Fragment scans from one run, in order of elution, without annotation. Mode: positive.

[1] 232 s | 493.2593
206.0813  1.00, 368.2448  0.40, 162.0909  0.39, 493.2587  0.23, 126.0223  0.21, 142.9380  0.16, 207.0869  0.15, 369.2484  0.09
85.0304  0.09, 373.2453  0.09, 120.0788  0.07, 329.1465  0.06, 219.1529  0.06, 213.0833  0.05, 304.1557  0.05, 133.1013  0.05

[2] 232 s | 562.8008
215.1385  1.00, 216.1422  0.16, 151.0399  0.12, 70.0658  0.10, 172.0706  0.09, 183.1510  0.09, 370.1357  0.08, 214.1201  0.08
388.1484  0.07, 371.1267  0.06, 137.0604  0.06, 298.1409  0.06, 313.1879  0.06, 241.0978  0.05, 217.0819  0.05, 469.2024  0.05
214.0827  0.05, 169.1308  0.05, 331.1285  0.05, 86.0964  0.04, 224.0655  0.04, 120.0784  0.04

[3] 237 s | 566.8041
503.1623  1.00, 485.1491  0.52, 504.1636  0.17, 486.1580  0.12, 505.1727  0.11, 501.1422  0.10, 152.0413  0.10, 521.1728  0.09
151.0395  0.08, 120.0837  0.08, 179.0726  0.06, 487.1478  0.06, 522.1753  0.06, 369.1731  0.05, 423.2037  0.05, 483.1313  0.05
385.2015  0.04, 507.2309  0.04, 371.2209  0.04, 405.1953  0.04

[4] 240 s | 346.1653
151.0751  1.00, 137.0596  0.46, 164.0717  0.18, 152.0798  0.13, 162.0913  0.10, 135.0770  0.10, 91.0552  0.09, 119.0493  0.09
126.0246  0.07, 344.2244  0.06, 206.0827  0.06, 110.0713  0.05, 168.1046  0.05, 93.0690  0.05

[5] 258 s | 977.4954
591.3180  1.00, 592.3207  0.35, 343.1664  0.26, 593.3220  0.07, 467.2442  0.06, 344.1710  0.05, 532.2785  0.03, 466.2356  0.02
468.2413  0.02, 629.2655  0.02

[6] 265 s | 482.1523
441.1254  1.00, 459.1356  0.80, 359.1290  0.47, 423.1141  0.46, 361.1695  0.33, 442.1297  0.27, 424.1193  0.23, 325.1455  0.18
377.1383  0.16, 343.1556  0.14, 460.1429  0.14, 443.1177  0.13, 136.9227  0.13, 360.1398  0.12, 287.2015  0.12, 379.1813  0.10
197.1388  0.10, 241.1314  0.10, 337.2541  0.10, 341.1184  0.10, 378.1445  0.09, 288.1982  0.09

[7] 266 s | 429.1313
142.9387  1.00, 287.2024  0.12, 426.2867  0.12, 144.9352  0.11, 211.1299  0.08, 161.0985  0.06, 125.0984  0.06, 145.0983  0.06
175.1107  0.06, 426.2539  0.06, 160.9506  0.05, 270.1964  0.05, 427.2851  0.05, 133.1024  0.05, 242.1196  0.05, 191.1050  0.05
139.1118  0.04, 227.1085  0.04, 269.1775  0.04, 323.6811  0.04

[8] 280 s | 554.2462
554.2451  1.00, 536.2330  0.11, 148.0043  0.06, 537.2458  0.05, 518.2257  0.04, 551.3560  0.04, 500.2116  0.03, 502.2523  0.03
520.2706  0.03, 395.2516  0.02, 484.2479  0.02, 413.2607  0.02, 552.3607  0.02, 538.2565  0.01, 485.2509  0.01, 243.0201  0.01
519.2280  0.01

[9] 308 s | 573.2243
448.1401  1.00, 449.1430  0.26, 166.0861  0.23, 283.0594  0.20, 450.1420  0.04, 291.1711  0.04, 167.0902  0.04, 284.0648  0.03
430.1332  0.02, 529.2170  0.02, 180.1009  0.02

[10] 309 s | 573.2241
448.1404  1.00, 166.0869  0.28, 449.1428  0.27, 283.0606  0.21, 450.1444  0.06, 284.0602  0.03, 164.9223  0.03, 395.2321  0.03
430.1297  0.02, 215.1785  0.02

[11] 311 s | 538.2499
538.2510  1.00, 520.2354  0.21, 521.2368  0.09, 503.2410  0.08, 502.2260  0.08, 185.1341  0.06, 295.2535  0.05, 395.2935  0.05
486.2585  0.05

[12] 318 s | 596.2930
596.2925  1.00, 594.2669  0.16, 578.2812  0.14, 529.2128  0.05, 579.2853  0.04, 429.2567  0.03, 373.1734  0.03, 465.2616  0.03

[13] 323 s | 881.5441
355.2634  1.00, 373.2744  0.68, 357.2786  0.53, 356.2671  0.26, 374.2773  0.19, 358.2821  0.13, 337.2540  0.05, 339.2686  0.04
375.2830  0.04, 391.2850  0.04, 359.2876  0.02

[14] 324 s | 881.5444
355.2636  1.00, 373.2739  0.70, 357.2786  0.51, 356.2675  0.26, 374.2781  0.18, 358.2827  0.13, 339.2674  0.06, 375.2852  0.04
337.2523  0.04, 391.2825  0.04, 245.1535  0.02

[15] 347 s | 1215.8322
823.5397  1.00, 824.5433  0.50, 821.5248  0.45, 822.5273  0.24, 825.5444  0.16, 826.5438  0.03, 827.5381  0.02, 820.5109  0.02
819.5119  0.02, 435.2489  0.02

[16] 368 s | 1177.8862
357.2796  1.00, 358.2827  0.46, 375.2896  0.32, 785.5928  0.26, 786.5964  0.14, 339.2690  0.11, 376.2932  0.08, 359.2857  0.06
767.5818  0.05, 787.5993  0.04, 393.3000  0.04, 768.5856  0.03, 340.2722  0.03

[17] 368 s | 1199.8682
415.2826  1.00, 416.2861  0.26, 807.5746  0.17, 433.2931  0.12, 808.5779  0.09, 417.2891  0.04, 434.2966  0.03, 809.5808  0.02
413.2670  0.02

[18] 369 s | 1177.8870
357.2796  1.00, 358.2828  0.56, 375.2899  0.35, 785.5933  0.25, 339.2688  0.14, 786.5966  0.14, 376.2932  0.09, 359.2856  0.07
767.5828  0.05, 393.3002  0.04, 787.6003  0.04, 340.2721  0.04, 768.5863  0.03, 321.2582  0.02, 195.1381  0.02

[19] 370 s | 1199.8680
415.2827  1.00, 416.2862  0.26, 413.2670  0.18, 807.5751  0.17, 433.2935  0.13, 808.5782  0.09, 414.2703  0.05, 417.2894  0.04
434.2966  0.03, 809.5817  0.02

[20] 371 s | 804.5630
413.2668  1.00, 414.2701  0.25, 415.2813  0.24, 357.2790  0.08, 416.2850  0.04, 433.2938  0.03, 355.2639  0.02, 410.2583  0.02
358.2823  0.02

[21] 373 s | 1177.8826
357.2794  1.00, 358.2837  0.26, 375.2901  0.15, 785.5905  0.10, 786.5946  0.06, 339.2672  0.06, 376.2937  0.05, 373.2734  0.05
359.2835  0.04, 355.2616  0.03, 393.3000  0.02, 767.5840  0.02

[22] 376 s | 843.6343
397.3117  1.00, 415.3222  0.55, 398.3132  0.32, 416.3201  0.18, 357.2776  0.14, 413.3025  0.08, 395.2940  0.05, 379.3061  0.04
287.1995  0.03, 355.2637  0.03, 399.3186  0.03, 414.3148  0.03, 396.2974  0.03, 397.2446  0.02, 241.1937  0.02, 417.3271  0.02

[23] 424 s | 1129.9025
359.2946  1.00, 360.2980  0.24, 341.2837  0.11, 323.2725  0.05, 149.1324  0.03, 163.1488  0.03, 195.1376  0.03, 209.1539  0.03
361.3031  0.03, 245.2260  0.03, 249.1845  0.03, 342.2892  0.02, 223.1683  0.02, 135.1179  0.02, 263.2014  0.02, 169.1221  0.02

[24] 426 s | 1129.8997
359.2943  1.00, 360.2975  0.21, 341.2851  0.13, 209.1529  0.06, 323.2725  0.05, 361.3071  0.05, 342.2876  0.04, 169.1254  0.04
177.1655  0.04, 149.1327  0.04, 237.1868  0.03, 163.1489  0.03, 249.1833  0.03, 195.1380  0.03, 95.0849  0.03, 263.2020  0.03
217.1932  0.02, 753.6071  0.02, 223.1678  0.02, 181.1211  0.02

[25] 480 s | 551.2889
515.3126  1.00, 516.3177  0.40, 493.3313  0.17, 517.3173  0.05, 494.3350  0.04, 267.1169  0.03

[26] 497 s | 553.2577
550.6285  1.00, 553.2582  0.45, 551.6355  0.22, 184.8897  0.05, 551.5895  0.04

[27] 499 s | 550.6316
550.6274  1.00, 123.0424  0.06, 184.8866  0.06, 187.1156  0.05

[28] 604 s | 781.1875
781.1873  1.00, 357.0665  0.06, 355.0707  0.06, 299.0620  0.05, 371.1007  0.05, 430.0833  0.04, 356.0684  0.04, 237.1095  0.04
359.0250  0.03, 431.0869  0.03, 358.0691  0.02, 297.0923  0.02, 433.0876  0.02, 285.8113  0.02, 779.5302  0.02, 284.8089  0.02

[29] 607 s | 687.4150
687.4155  1.00, 685.4387  0.42, 123.0431  0.08, 197.0779  0.07, 685.5821  0.07, 181.0833  0.07, 211.0956  0.06, 237.1095  0.06
253.1121  0.06, 238.1177  0.05, 684.4216  0.05, 323.1440  0.05, 309.1730  0.05

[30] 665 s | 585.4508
585.4504  1.00, 582.3709  0.18, 237.1096  0.08, 181.0842  0.07, 209.0789  0.07, 323.1448  0.06, 325.1615  0.06, 147.0119  0.06
279.1233  0.05, 529.3820  0.05, 111.0048  0.05, 123.0424  0.05, 158.9638  0.05, 583.2730  0.05, 583.3798  0.05, 281.1305  0.05
225.0721  0.05, 220.1093  0.05, 251.1226  0.04, 121.0651  0.04

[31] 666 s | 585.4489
585.4497  1.00, 582.3689  0.18, 137.0594  0.12, 237.1076  0.10, 123.0412  0.08, 181.0856  0.07, 583.3748  0.07, 179.0671  0.06
530.3828  0.06, 209.0790  0.06, 177.0891  0.06, 107.9661  0.06, 295.1212  0.06, 221.1132  0.05, 180.0758  0.05, 269.1339  0.04
207.0995  0.04, 583.3032  0.04, 90.9758  0.04, 162.9994  0.04, 268.1221  0.04

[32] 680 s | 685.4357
685.4361  1.00, 123.0402  0.01

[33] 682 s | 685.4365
685.4360  1.00

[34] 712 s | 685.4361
685.4377  1.00, 158.9644  0.08, 226.9522  0.06, 237.1148  0.05, 311.1451  0.05, 90.9756  0.05, 205.0879  0.04, 107.9676  0.04
135.0045  0.03, 173.0213  0.03

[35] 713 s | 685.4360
685.4368  1.00, 158.9636  0.15, 226.9529  0.13, 237.1100  0.08, 216.9253  0.07, 209.0824  0.05, 239.1312  0.05, 90.9767  0.04
243.9422  0.04, 265.1025  0.04, 263.9580  0.04, 683.5184  0.04, 683.4434  0.03, 683.6443  0.03, 197.0811  0.03

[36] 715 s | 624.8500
622.0289  1.00, 623.0308  0.16, 540.0063  0.11, 158.9654  0.10, 226.9545  0.06, 477.9924  0.04, 558.0234  0.04, 393.9746  0.04
216.9261  0.04, 123.0421  0.03, 331.9549  0.03, 455.9881  0.03, 90.9768  0.02, 137.0578  0.02, 457.9847  0.02, 209.0792  0.02
147.0154  0.02

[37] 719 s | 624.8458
622.0275  1.00, 540.0060  0.15, 623.0348  0.13, 226.9524  0.10, 158.9646  0.07, 477.9906  0.06, 216.9219  0.05, 393.9736  0.03
558.0190  0.03, 455.9778  0.03, 237.1093  0.03, 218.9155  0.03, 476.0037  0.03, 541.0096  0.03, 181.0819  0.03, 415.9684  0.02
132.9889  0.02, 323.1420  0.02, 90.9768  0.02

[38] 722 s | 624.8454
622.0276  1.00, 623.0326  0.17, 540.0051  0.11, 216.9236  0.10, 226.9514  0.09, 158.9662  0.07, 558.0209  0.04, 477.9938  0.04
393.9700  0.03, 413.9786  0.03, 621.4247  0.02, 457.9850  0.02, 218.9198  0.02

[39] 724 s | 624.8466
622.0290  1.00, 623.0317  0.20, 540.0083  0.11, 158.9648  0.10, 226.9506  0.08, 216.9247  0.07, 477.9925  0.04, 90.9779  0.04
558.0111  0.04, 475.9976  0.03, 413.9839  0.03, 455.9794  0.03, 415.9711  0.03, 218.9194  0.03

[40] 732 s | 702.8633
226.9515  1.00, 158.9644  0.25, 362.9272  0.12, 280.8958  0.07, 90.9762  0.05, 227.9545  0.04, 430.9154  0.04, 294.9365  0.03

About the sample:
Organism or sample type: Acinonyx jubatus
Instrument: maXis
Sample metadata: health: healthy; time: DAY 21; material: feces; method: C18 positive ESI maXis
Data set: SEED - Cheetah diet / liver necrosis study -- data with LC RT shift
